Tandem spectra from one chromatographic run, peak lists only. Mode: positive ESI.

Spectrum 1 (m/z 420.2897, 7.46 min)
#MZ|Abund
144.915|9
148.078|7
163.155|8
199.153|9
218.923|12
285.243|7
314.227|8
334.317|8
339.153|9
359.178|8
378.905|10
403.266|10
404.230|8
418.259|15
420.290|100

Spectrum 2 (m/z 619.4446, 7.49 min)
#MZ|Abund
107.087|5
144.079|14
158.963|5
160.060|7
235.129|6
257.153|5
260.149|6
263.122|6
331.151|5
349.158|7
349.275|6
350.189|8
351.267|6
352.226|7
378.254|6
389.218|5
409.287|8
414.178|6
462.899|6
496.729|5
581.424|5
619.436|100

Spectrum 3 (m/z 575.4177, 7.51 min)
#MZ|Abund
186.100|8
243.171|11
252.196|8
275.225|9
277.175|7
279.148|9
279.195|8
290.240|7
295.116|8
305.180|9
307.151|8
311.262|8
367.669|8
413.393|9
463.362|8
468.259|9
511.201|7
513.170|7
519.202|9
563.723|9
573.270|7
575.412|100

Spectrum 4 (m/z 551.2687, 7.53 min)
#MZ|Abund
199.086|3
265.178|4
294.265|4
297.178|10
334.230|4
422.208|3
436.253|6
462.257|5
463.225|4
464.215|4
469.250|4
490.230|4
493.333|4
505.261|4
522.226|6
523.269|6
524.265|5
525.287|4
533.253|5
534.253|8
536.229|4
551.266|100

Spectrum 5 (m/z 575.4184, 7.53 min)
#MZ|Abund
105.066|6
121.099|8
131.144|6
147.116|7
190.118|7
198.149|7
255.175|7
273.899|7
276.191|12
277.199|10
285.182|6
291.169|6
305.130|11
345.205|8
379.261|7
400.194|9
401.210|7
438.225|8
456.145|7
495.581|6
509.349|7
575.410|100

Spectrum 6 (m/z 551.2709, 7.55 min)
#MZ|Abund
177.112|2
268.269|2
297.181|6
298.184|3
413.725|2
421.236|3
425.191|2
451.258|3
461.237|4
461.282|2
463.225|2
464.213|2
505.264|2
505.972|2
522.229|3
523.266|4
527.004|3
533.254|5
534.263|3
548.302|2
549.349|3
551.266|100

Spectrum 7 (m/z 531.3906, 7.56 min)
#MZ|Abund
107.052|8
186.128|6
194.132|8
219.058|6
233.113|8
263.119|8
268.181|7
268.269|7
289.139|6
290.158|6
373.847|6
392.259|7
405.227|7
406.225|8
417.116|7
448.387|6
502.317|6
510.230|7
516.824|8
526.684|7
528.444|6
531.385|100

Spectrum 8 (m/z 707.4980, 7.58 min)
#MZ|Abund
194.168|7
214.021|7
291.202|6
297.184|8
324.119|7
333.252|7
344.684|6
346.235|7
347.157|6
361.234|8
362.299|10
370.296|7
378.320|6
383.223|6
386.299|19
387.305|10
430.919|6
505.310|6
572.470|7
578.270|6
591.759|7
707.491|100

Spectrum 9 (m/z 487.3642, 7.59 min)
#MZ|Abund
105.068|9
148.081|9
184.813|8
207.030|7
229.119|7
268.207|8
292.080|7
313.268|7
354.201|7
397.039|8
403.278|7
420.296|9
421.283|7
422.302|9
442.259|6
467.101|7
476.282|9
484.330|7
485.303|9
487.360|100

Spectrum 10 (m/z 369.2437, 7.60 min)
#MZ|Abund
138.092|3
195.107|3
219.214|3
223.151|3
241.096|3
246.107|3
249.138|2
268.258|3
270.310|4
278.111|3
288.310|3
290.243|13
291.169|3
291.248|3
298.180|3
334.353|4
339.207|3
350.344|9
351.337|5
365.969|3
367.218|4
369.239|100

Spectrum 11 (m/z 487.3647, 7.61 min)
#MZ|Abund
202.119|5
222.123|6
271.168|6
282.172|5
284.181|5
305.152|10
305.197|5
328.296|6
375.746|6
400.433|7
420.285|8
421.280|8
421.315|5
442.280|10
447.287|5
449.234|6
461.222|5
476.151|5
487.362|100

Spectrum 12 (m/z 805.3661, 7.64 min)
#MZ|Abund
129.029|23
217.186|29
229.146|30
234.109|59
307.033|29
333.197|25
361.212|27
408.300|25
426.226|23
428.320|26
484.860|23
547.234|26
559.280|23
561.117|26
676.252|77
677.253|48
678.252|100
679.250|35
692.280|41
802.975|26
803.356|86
803.480|39

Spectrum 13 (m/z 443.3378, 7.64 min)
#MZ|Abund
136.163|5
165.164|6
181.154|7
219.141|6
245.152|6
255.153|5
271.208|6
275.172|7
280.113|5
292.148|6
303.080|5
325.155|8
333.183|5
368.253|5
379.196|6
421.142|7
427.315|8
432.921|10
437.178|6
441.238|6
441.381|5
443.335|100

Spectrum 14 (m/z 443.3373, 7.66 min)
#MZ|Abund
201.859|6
227.045|8
269.101|7
275.198|7
275.248|8
325.177|10
351.177|8
354.205|7
372.105|7
384.258|8
409.251|8
414.766|7
419.175|7
423.141|7
424.354|7
441.287|5
443.335|100

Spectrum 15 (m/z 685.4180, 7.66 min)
#MZ|Abund
185.057|7
206.981|7
211.107|7
239.058|7
243.084|10
296.269|7
301.091|7
308.230|7
345.244|7
369.245|10
374.108|7
387.306|12
420.240|7
429.178|9
463.216|7
491.805|9
497.306|13
507.370|9
523.364|7
668.401|8
683.297|8
685.409|100

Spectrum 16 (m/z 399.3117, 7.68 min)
#MZ|Abund
91.063|8
105.071|19
107.083|6
136.121|8
138.091|7
165.061|6
189.042|8
260.210|6
261.225|6
263.072|7
286.222|6
296.238|6
329.173|6
331.252|6
343.141|7
356.196|7
363.244|7
371.184|6
383.326|6
396.206|8
397.253|7
399.308|100

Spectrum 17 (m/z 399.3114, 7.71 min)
#MZ|Abund
121.058|6
122.063|6
122.096|9
130.989|5
138.092|6
201.090|6
232.135|6
244.162|5
258.188|7
260.197|6
267.116|5
268.814|5
321.237|6
322.246|5
343.218|6
354.216|7
357.143|6
368.322|6
377.709|5
397.150|6
397.233|8
399.306|100

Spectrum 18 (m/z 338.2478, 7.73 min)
#MZ|Abund
121.060|8
137.097|10
157.085|10
170.054|10
185.130|8
189.165|8
197.145|10
201.148|8
221.093|11
221.122|8
222.158|21
223.130|9
223.163|11
235.172|10
257.190|12
263.160|25
282.221|10
293.212|9
319.220|8
322.244|10
336.224|8
338.244|100

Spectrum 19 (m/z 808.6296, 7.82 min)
#MZ|Abund
335.237|100
335.738|55
336.240|16
336.740|4
337.236|4
338.242|4
339.249|3
355.751|2
490.332|4
492.865|23
493.364|19
493.858|8
494.369|4
494.557|3
494.865|3
650.494|27
650.922|3
650.996|29
651.497|16
651.998|5
652.482|3
652.991|3

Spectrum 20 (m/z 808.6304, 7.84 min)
#MZ|Abund
245.115|7
253.176|8
288.922|7
335.237|100
335.740|55
336.239|13
337.233|7
338.253|11
347.264|8
422.302|7
492.865|28
492.944|7
493.363|21
494.562|15
650.494|51
650.990|30
651.498|24
652.006|11
696.381|8
709.403|9
762.537|8
763.412|7

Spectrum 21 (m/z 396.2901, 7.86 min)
#MZ|Abund
105.070|12
135.122|9
138.091|7
145.105|8
148.083|8
175.019|9
195.171|12
216.172|6
255.181|7
307.193|6
316.267|9
330.243|7
331.228|7
334.685|7
338.241|20
338.944|10
343.197|6
352.320|6
393.348|7
394.256|8
394.327|6
396.286|100

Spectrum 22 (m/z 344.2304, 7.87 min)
#MZ|Abund
124.130|2
140.026|3
171.120|2
189.131|2
191.097|2
233.156|2
240.232|3
276.802|2
282.286|2
296.087|2
301.769|2
303.231|2
304.261|100
305.264|22
306.262|2
310.248|2
311.260|2
312.213|2
313.244|2
322.159|2
325.164|2
344.228|11

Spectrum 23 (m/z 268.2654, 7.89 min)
#MZ|Abund
102.096|12
111.118|9
119.034|7
156.137|5
163.149|7
172.184|9
173.999|8
188.112|9
200.201|21
201.206|9
211.200|8
228.237|7
244.856|7
249.770|7
250.145|7
251.958|11
268.264|100

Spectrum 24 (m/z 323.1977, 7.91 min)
#MZ|Abund
149.094|7
170.153|7
183.107|7
185.127|7
210.140|8
212.201|8
219.174|7
251.160|8
253.106|6
275.200|18
277.186|8
282.283|6
301.253|16
301.750|9
305.264|6
308.157|6
310.254|30
310.755|12
310.818|6
314.160|7
321.245|6
323.197|100

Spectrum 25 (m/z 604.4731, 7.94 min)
#MZ|Abund
137.058|11
157.138|6
199.131|6
212.199|6
215.237|6
240.094|7
246.113|7
264.272|8
279.232|6
282.281|47
283.280|14
284.287|9
304.260|23
316.261|6
317.273|7
319.218|11
320.247|8
321.239|13
323.197|100
323.253|8
324.198|19
325.205|19

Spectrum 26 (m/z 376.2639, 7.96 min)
#MZ|Abund
138.089|9
157.100|8
162.109|8
166.091|9
175.992|7
183.231|8
251.177|5
280.226|7
304.300|9
313.208|6
338.243|13
348.656|6
353.164|6
374.251|7
374.305|19
374.382|5
376.262|100

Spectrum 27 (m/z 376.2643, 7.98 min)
#MZ|Abund
105.956|4
122.100|4
154.059|4
163.147|5
164.964|4
177.086|4
212.150|4
253.182|4
269.202|4
276.146|4
293.190|4
297.194|4
303.191|4
319.321|4
327.157|4
333.164|4
337.004|4
338.241|14
342.183|4
374.301|13
374.385|19
376.261|100

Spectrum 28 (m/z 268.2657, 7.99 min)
#MZ|Abund
88.891|4
95.084|4
97.097|4
100.111|4
103.077|4
117.094|5
125.098|3
128.110|4
131.110|3
149.131|4
153.129|4
159.133|3
193.132|3
193.192|4
198.188|3
200.191|3
211.207|17
228.950|3
229.215|100
230.222|7
247.226|15
268.264|40

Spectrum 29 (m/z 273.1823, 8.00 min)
#MZ|Abund
95.086|3
109.107|4
110.101|4
126.104|3
152.863|4
154.153|4
164.145|3
168.104|5
197.083|4
201.198|4
211.207|3
212.207|14
213.131|3
229.214|15
230.218|44
231.227|7
247.225|5
248.227|9
249.233|4
271.208|4
271.279|7
273.180|100

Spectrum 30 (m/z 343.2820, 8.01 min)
#MZ|Abund
131.001|4
134.978|5
157.103|5
187.106|4
188.052|4
259.184|4
273.189|3
274.182|6
285.169|4
293.279|5
295.139|5
301.198|4
304.262|100
305.262|21
310.260|6
319.250|5
322.285|4
341.157|7
341.204|3
341.263|9
343.277|29

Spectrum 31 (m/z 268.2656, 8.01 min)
#MZ|Abund
44.956|5
97.035|7
103.107|7
111.120|8
112.121|5
123.120|6
137.126|5
157.142|6
162.045|5
209.200|6
211.205|24
218.970|5
226.257|8
229.214|100
230.223|11
247.227|7
248.228|5
250.132|5
254.860|6
255.121|6
261.193|5
268.263|68

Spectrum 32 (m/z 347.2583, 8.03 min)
#MZ|Abund
122.096|5
143.002|5
147.075|6
151.984|4
167.075|4
175.082|4
181.135|4
204.150|5
257.233|4
267.107|5
267.164|8
273.175|6
278.889|4
285.184|7
299.219|5
304.261|88
305.264|28
306.268|8
322.273|8
345.142|5
345.234|5
347.255|100

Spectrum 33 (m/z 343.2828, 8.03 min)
#MZ|Abund
134.097|7
137.098|5
165.164|6
175.011|6
193.008|5
195.778|6
206.137|6
212.124|5
235.911|5
265.178|5
273.178|23
294.893|8
304.260|100
305.261|9
324.316|6
327.204|5
340.238|6
341.171|4
341.259|5
343.282|15

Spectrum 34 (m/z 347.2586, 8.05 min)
#MZ|Abund
120.088|1
122.096|1
149.092|1
191.108|1
197.136|1
226.892|1
261.146|1
282.179|1
282.778|1
286.347|1
304.262|47
305.263|12
305.977|1
306.266|2
309.318|1
310.057|1
314.224|1
316.260|1
317.263|1
345.158|1
345.247|1
347.256|100

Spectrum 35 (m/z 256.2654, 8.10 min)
#MZ|Abund
121.104|2
124.121|2
135.113|2
143.124|2
148.992|2
153.085|2
167.060|2
171.115|2
172.174|2
176.062|2
179.065|2
190.116|2
204.119|2
210.056|2
214.010|4
214.222|2
219.123|2
219.212|4
231.051|2
240.084|2
254.045|2
256.264|100

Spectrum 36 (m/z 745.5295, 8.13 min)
#MZ|Abund
161.094|1
216.155|1
238.243|1
306.280|1
369.232|2
393.221|1
428.322|1
431.320|1
433.188|2
439.305|1
443.260|1
465.296|1
467.536|2
509.264|1
546.904|1
571.299|2
645.821|1
715.897|1
732.469|1
743.502|2
743.860|1
745.521|100

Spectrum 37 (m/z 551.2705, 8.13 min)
#MZ|Abund
135.125|7
176.121|7
182.970|8
235.131|13
268.266|7
282.273|8
321.130|7
347.212|9
436.220|12
445.202|7
461.232|12
461.282|8
462.244|13
522.206|7
523.254|14
524.275|8
527.265|7
532.768|8
533.253|14
534.256|22
536.237|7
551.264|100

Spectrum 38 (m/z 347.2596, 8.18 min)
#MZ|Abund
103.052|4
131.087|4
151.114|5
169.101|5
171.112|4
177.163|5
185.094|5
211.119|5
225.067|4
227.138|4
247.884|4
251.201|7
283.211|7
301.215|9
304.260|100
305.266|16
305.312|6
306.273|5
329.246|7
330.278|5
345.234|10
347.256|12

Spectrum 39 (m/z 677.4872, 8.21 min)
#MZ|Abund
234.160|18
235.138|9
254.079|9
275.162|27
293.176|9
306.137|9
323.747|8
338.244|38
339.252|16
361.257|11
363.251|100
364.250|14
365.259|9
381.272|8
395.277|11
414.231|9
428.674|8
531.308|9
547.407|8
575.398|9
673.428|8
677.486|46

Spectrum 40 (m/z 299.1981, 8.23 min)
#MZ|Abund
107.087|5
121.101|6
132.119|5
148.115|6
156.146|5
158.122|6
164.155|6
180.178|6
182.157|6
191.179|5
200.171|6
219.209|9
220.215|12
237.217|8
238.226|9
239.229|6
251.204|6
256.232|6
286.128|5
297.229|6
297.293|11
299.195|100

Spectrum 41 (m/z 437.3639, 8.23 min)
#MZ|Abund
101.004|3
132.049|3
142.979|3
158.117|3
213.073|4
240.155|3
249.073|3
297.167|3
300.204|3
308.145|5
308.720|3
311.190|3
316.266|3
338.245|14
339.247|3
350.201|3
354.984|3
391.152|3
397.253|3
415.187|3
435.292|4
437.361|100

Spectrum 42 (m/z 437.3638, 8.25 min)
#MZ|Abund
127.007|7
138.062|6
193.138|5
196.131|5
204.079|6
215.003|5
215.111|5
226.958|8
231.109|5
304.690|5
312.114|5
338.249|18
339.245|6
369.255|5
371.254|6
372.267|5
417.315|5
420.235|6
420.309|6
428.254|7
435.284|5
437.358|100

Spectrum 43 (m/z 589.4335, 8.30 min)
#MZ|Abund
135.050|9
147.092|10
212.094|10
264.258|10
277.139|9
278.144|9
293.180|13
304.263|15
305.175|12
305.263|43
306.276|18
307.229|14
307.280|10
308.225|14
330.203|8
330.293|10
353.209|9
365.291|10
463.259|18
586.369|12
587.457|8
589.430|100

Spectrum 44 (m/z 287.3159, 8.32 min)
#MZ|Abund
123.118|26
135.119|16
155.111|19
170.998|22
184.134|15
205.877|16
207.177|19
215.193|19
215.232|23
220.927|17
220.992|22
243.168|17
247.179|19
251.096|17
253.214|30
256.126|19
267.077|17
268.207|26
284.292|29
285.292|100
285.331|32
287.312|52

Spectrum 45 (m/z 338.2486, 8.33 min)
#MZ|Abund
135.006|4
139.008|4
206.120|5
207.029|5
275.195|4
292.254|4
335.227|4
336.216|6
336.340|5
338.246|100

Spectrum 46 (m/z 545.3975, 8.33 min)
#MZ|Abund
170.109|5
232.135|6
263.124|12
264.122|6
285.179|6
317.205|6
328.653|6
334.204|6
343.274|7
352.267|5
372.148|5
427.208|8
439.200|6
450.281|7
455.049|5
462.373|6
470.773|5
476.234|5
477.227|6
521.253|7
543.321|5
545.397|100

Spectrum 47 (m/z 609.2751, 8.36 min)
#MZ|Abund
236.234|20
475.218|13
476.208|15
477.303|12
477.338|11
499.220|17
503.243|17
504.238|21
515.252|14
522.363|11
549.244|13
550.261|37
550.367|11
559.236|20
564.256|11
573.570|12
574.405|11
590.584|38
591.586|15
592.258|11
606.387|14
609.269|100

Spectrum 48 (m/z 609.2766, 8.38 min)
#MZ|Abund
137.063|23
236.237|32
250.249|39
253.179|25
268.264|29
461.212|33
466.236|23
472.995|28
477.214|29
487.193|23
503.237|46
515.245|28
521.258|50
531.245|75
541.223|33
550.255|76
559.238|53
560.243|30
590.584|100
591.262|31
591.587|30
592.615|39

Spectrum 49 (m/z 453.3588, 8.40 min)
#MZ|Abund
146.096|8
169.088|9
170.091|8
186.144|9
242.177|12
281.207|9
285.250|8
299.230|8
314.199|9
314.206|8
323.216|46
324.220|19
327.150|9
328.251|19
329.244|14
364.744|10
371.154|8
391.160|8
430.266|8
435.347|14
451.326|9
453.353|100

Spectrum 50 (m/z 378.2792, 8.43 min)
#MZ|Abund
91.052|7
105.066|7
122.096|6
184.167|7
199.142|7
252.135|11
277.140|5
278.049|6
299.191|7
304.262|8
329.159|6
333.234|6
338.160|7
343.197|7
356.186|7
360.296|6
376.245|10
376.376|8
378.276|100

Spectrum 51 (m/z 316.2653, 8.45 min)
#MZ|Abund
94.987|5
103.056|7
105.070|36
107.079|5
122.099|15
130.068|6
148.083|7
149.078|5
150.955|6
190.121|4
195.174|6
218.158|6
257.143|5
279.085|7
314.283|5
316.262|100

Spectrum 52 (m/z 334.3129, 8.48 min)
#MZ|Abund
64.043|9
107.083|11
109.102|18
156.139|14
170.152|24
179.180|14
184.168|19
185.174|11
198.186|29
205.118|9
210.187|23
212.203|14
222.187|10
226.216|20
238.214|17
240.233|16
243.208|11
250.210|13
252.231|16
261.218|17
292.258|12
334.309|100

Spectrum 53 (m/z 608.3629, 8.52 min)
#MZ|Abund
224.238|8
236.239|12
250.256|18
254.241|9
278.284|9
279.204|9
325.211|100
326.215|28
327.220|14
343.200|10
370.169|9
377.279|9
403.178|9
483.310|9
565.370|12
590.586|24
591.586|16
592.603|11
599.248|11
605.486|8
606.400|9
608.360|10

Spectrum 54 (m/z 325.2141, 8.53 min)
#MZ|Abund
58.064|2
120.871|2
121.103|3
126.138|2
135.080|2
137.133|2
152.116|2
170.161|2
199.129|4
217.194|2
241.190|5
259.201|4
260.208|3
266.736|2
277.216|16
278.220|7
279.251|2
294.278|3
322.310|3
323.252|5
323.314|6
325.211|100

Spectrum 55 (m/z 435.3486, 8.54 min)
#MZ|Abund
93.067|7
159.077|7
184.110|6
305.267|6
319.184|4
323.976|7
325.209|25
326.207|6
344.185|9
355.138|6
362.690|7
367.707|5
389.206|7
396.215|6
396.995|6
397.305|6
435.343|100

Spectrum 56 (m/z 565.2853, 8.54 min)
#MZ|Abund
111.118|8
113.095|8
163.134|7
208.088|8
228.228|9
285.256|8
285.297|7
295.358|8
321.105|8
325.214|11
347.149|7
355.217|8
362.930|12
378.278|8
408.217|11
411.243|9
435.209|13
488.583|8
509.253|20
535.182|9
538.280|11
565.278|100

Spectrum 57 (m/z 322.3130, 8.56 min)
#MZ|Abund
109.103|6
119.084|5
121.095|5
137.091|5
170.146|9
182.970|5
184.083|6
189.164|5
195.168|6
198.183|5
210.190|7
212.202|6
217.148|5
217.195|6
231.139|7
231.212|8
277.216|10
278.207|5
294.190|6
302.132|5
319.187|7
322.310|100

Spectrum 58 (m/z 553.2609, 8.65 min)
#MZ|Abund
118.975|6
235.133|7
287.085|9
299.223|9
318.341|7
338.812|7
349.218|8
377.164|6
418.890|9
419.159|6
449.243|9
505.257|6
507.361|9
510.289|6
511.247|8
514.185|7
518.994|8
529.021|7
551.320|8
551.359|6
551.414|4
553.258|100

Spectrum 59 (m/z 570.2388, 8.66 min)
#MZ|Abund
157.105|26
158.959|20
174.067|18
187.153|20
241.118|18
247.173|21
258.147|19
287.297|19
295.940|21
299.184|23
325.217|22
336.304|18
347.265|19
357.239|25
358.164|19
381.284|22
401.051|26
435.168|21
544.139|20
556.469|18
568.473|27
570.231|100

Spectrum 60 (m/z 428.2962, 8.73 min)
#MZ|Abund
115.076|6
148.085|6
155.012|6
158.957|7
158.987|9
176.116|8
178.007|7
203.906|7
204.142|7
226.953|8
239.242|9
260.197|8
270.052|7
290.962|7
314.220|7
369.691|10
382.295|6
385.180|7
386.263|7
426.299|6
426.456|9
428.290|100

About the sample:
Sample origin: Cyanobacteria
MS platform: maXis
Preparation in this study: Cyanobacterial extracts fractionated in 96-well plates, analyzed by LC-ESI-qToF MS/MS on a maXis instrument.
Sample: method: LC-ESI-qToF MS/MS, maXis
Title: Cyanobacteria
Repository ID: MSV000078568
